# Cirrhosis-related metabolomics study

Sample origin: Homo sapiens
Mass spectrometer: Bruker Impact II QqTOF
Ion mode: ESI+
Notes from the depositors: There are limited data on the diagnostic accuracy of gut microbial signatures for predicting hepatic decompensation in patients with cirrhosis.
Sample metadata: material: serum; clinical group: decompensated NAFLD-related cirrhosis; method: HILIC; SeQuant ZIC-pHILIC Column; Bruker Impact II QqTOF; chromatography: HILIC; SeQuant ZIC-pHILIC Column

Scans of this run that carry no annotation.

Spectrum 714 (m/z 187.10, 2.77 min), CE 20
strong (>30%): 95.09 123.09
medium (5-30%): 67.06 79.06 81.07 105.07 124.09 141.10 151.08 169.09
weak (<5%): 96.09 97.07 125.06 133.07 137.07 152.08 155.08 187.10

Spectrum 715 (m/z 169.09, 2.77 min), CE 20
strong (>30%): 79.06 81.07 95.09 97.07 123.09 125.06
medium (5-30%): 67.06 69.07 93.07 95.05 96.09 105.08 113.06 124.09 151.08 169.09
weak (<5%): 71.05 107.09

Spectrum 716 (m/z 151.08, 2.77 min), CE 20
strong (>30%): 123.09
medium (5-30%): 67.06 79.06 81.07 91.06 93.07 95.09 105.07 124.09
weak (<5%): 77.04 95.05 105.05 106.08 133.07 151.08

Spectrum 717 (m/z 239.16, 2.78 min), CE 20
strong (>30%): 89.06
medium (5-30%): 72.08 98.06 116.05 133.09 181.09 224.17

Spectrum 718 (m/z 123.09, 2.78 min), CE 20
strong (>30%): 67.06 79.06 95.09 123.09
medium (5-30%): 65.04 77.04 80.06 81.04 81.07 93.07 95.05 96.09 105.05 105.07

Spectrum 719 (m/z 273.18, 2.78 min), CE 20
strong (>30%): 95.09 123.09 151.08
medium (5-30%): 67.06 69.07 79.06 81.07 97.11 105.07 125.10 141.10 169.09 171.11 187.10 189.12 255.16 257.18 273.18

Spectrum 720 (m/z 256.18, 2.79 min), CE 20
strong (>30%): 89.06 133.09 239.15
medium (5-30%): 90.07 151.10 177.12 240.16
weak (<5%): 69.07 79.06 81.07 95.09 107.08 123.09 134.09

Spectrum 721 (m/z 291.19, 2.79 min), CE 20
strong (>30%): 95.09 123.09 151.08 169.09
medium (5-30%): 69.07 79.06 81.07 105.07 124.09 141.10 187.10 255.17 257.18
weak (<5%): 97.11 125.10 170.09 171.11 273.18

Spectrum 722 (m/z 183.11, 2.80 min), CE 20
strong (>30%): 95.09 123.09
medium (5-30%): 67.06 79.06 81.07 105.07 119.09 151.08

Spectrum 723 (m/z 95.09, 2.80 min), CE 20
strong (>30%): 95.09

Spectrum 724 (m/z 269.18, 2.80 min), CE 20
strong (>30%): 89.06 123.09 133.09
medium (5-30%): 95.09 121.07 151.08 156.14 169.09 187.10 253.17

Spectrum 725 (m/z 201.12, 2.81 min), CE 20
strong (>30%): 95.09 123.09 151.08 169.09
medium (5-30%): 79.06 81.07 105.07 141.10 187.10
weak (<5%): 67.06 97.07 125.06 133.07

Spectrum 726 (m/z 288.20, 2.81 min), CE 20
strong (>30%): 95.09 123.09 151.08 169.09 187.10
medium (5-30%): 79.06 81.07 105.07 141.10 255.17
weak (<5%): 69.07 85.03 101.03 119.09 121.07 137.10 167.08 273.18

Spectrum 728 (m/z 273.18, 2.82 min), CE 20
strong (>30%): 95.09 123.09 151.08 169.09 187.10
medium (5-30%): 69.07 79.06 81.07 105.07 124.09 141.10 255.17 273.18
weak (<5%): 85.03 97.11 125.10 170.09 171.11

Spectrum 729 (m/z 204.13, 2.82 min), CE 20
strong (>30%): 95.09 123.09 151.08 169.09
medium (5-30%): 79.06 81.07 105.07 124.09 141.10 187.10
weak (<5%): 67.06 93.07 96.09 97.07 125.06 152.08 170.10 188.11

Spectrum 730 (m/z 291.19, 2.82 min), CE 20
strong (>30%): 95.09 123.09 169.09
medium (5-30%): 79.06 81.07 105.07 124.09 141.10 151.08 187.10 255.17
weak (<5%): 69.07 96.09 152.08 170.10 188.11 256.17 273.18

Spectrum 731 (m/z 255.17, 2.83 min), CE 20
strong (>30%): 89.06 133.09 239.16
medium (5-30%): 95.09 123.09 151.10 177.12 255.17
weak (<5%): 69.07 79.06 81.07 90.07 103.04 105.07 134.09 151.08 195.13 240.16

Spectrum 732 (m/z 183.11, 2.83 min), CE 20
strong (>30%): 79.06 95.09 123.09
medium (5-30%): 67.06 81.07 89.06 93.07 105.08 151.08

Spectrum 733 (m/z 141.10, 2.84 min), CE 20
strong (>30%): 79.06 81.07 95.09 97.07
medium (5-30%): 67.06 123.08

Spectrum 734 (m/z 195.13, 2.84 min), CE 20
strong (>30%): 89.06
medium (5-30%): 195.09

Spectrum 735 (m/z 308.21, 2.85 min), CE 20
strong (>30%): 123.09 169.09 187.10 255.17
medium (5-30%): 79.06 81.07 85.03 95.09 105.07 121.07 124.09 141.10 149.06 151.08 167.08 185.09 256.17 273.18

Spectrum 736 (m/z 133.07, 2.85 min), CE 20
strong (>30%): 86.10

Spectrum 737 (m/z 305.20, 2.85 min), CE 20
strong (>30%): 123.09 169.09 187.10 255.17 273.18
medium (5-30%): 79.06 81.07 85.03 95.09 121.07 137.10 141.10 149.07 151.08 167.08 185.09 253.15 271.16

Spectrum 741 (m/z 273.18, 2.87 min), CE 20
strong (>30%): 123.09 151.08 169.09 187.10
medium (5-30%): 69.07 79.06 81.07 95.09 105.07 124.09 141.10 255.17 273.18
weak (<5%): 85.03 152.08 170.10 188.11 256.17

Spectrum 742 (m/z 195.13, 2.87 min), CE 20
strong (>30%): 89.06
medium (5-30%): 103.08 133.09

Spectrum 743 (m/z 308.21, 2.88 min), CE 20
strong (>30%): 123.09 151.08 169.09 187.10 255.17
medium (5-30%): 79.06 81.07 85.03 95.09 105.07 121.07 124.09 141.10 149.06 167.08 185.09 256.17 273.18

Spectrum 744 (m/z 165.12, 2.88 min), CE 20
strong (>30%): 95.09 123.09

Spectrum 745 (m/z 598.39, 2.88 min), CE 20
strong (>30%): 273.18 291.19
medium (5-30%): 187.10 255.17 271.16 274.18 289.17 292.19 308.21
weak (<5%): 89.06 133.09 169.09 256.17 293.19 306.20 309.22 598.24

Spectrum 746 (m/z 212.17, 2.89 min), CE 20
strong (>30%): 89.06 133.09 195.13
medium (5-30%): 90.07 97.07 107.08 151.10 177.12
weak (<5%): 95.09 134.09 196.13

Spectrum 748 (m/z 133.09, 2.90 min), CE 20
strong (>30%): 86.10
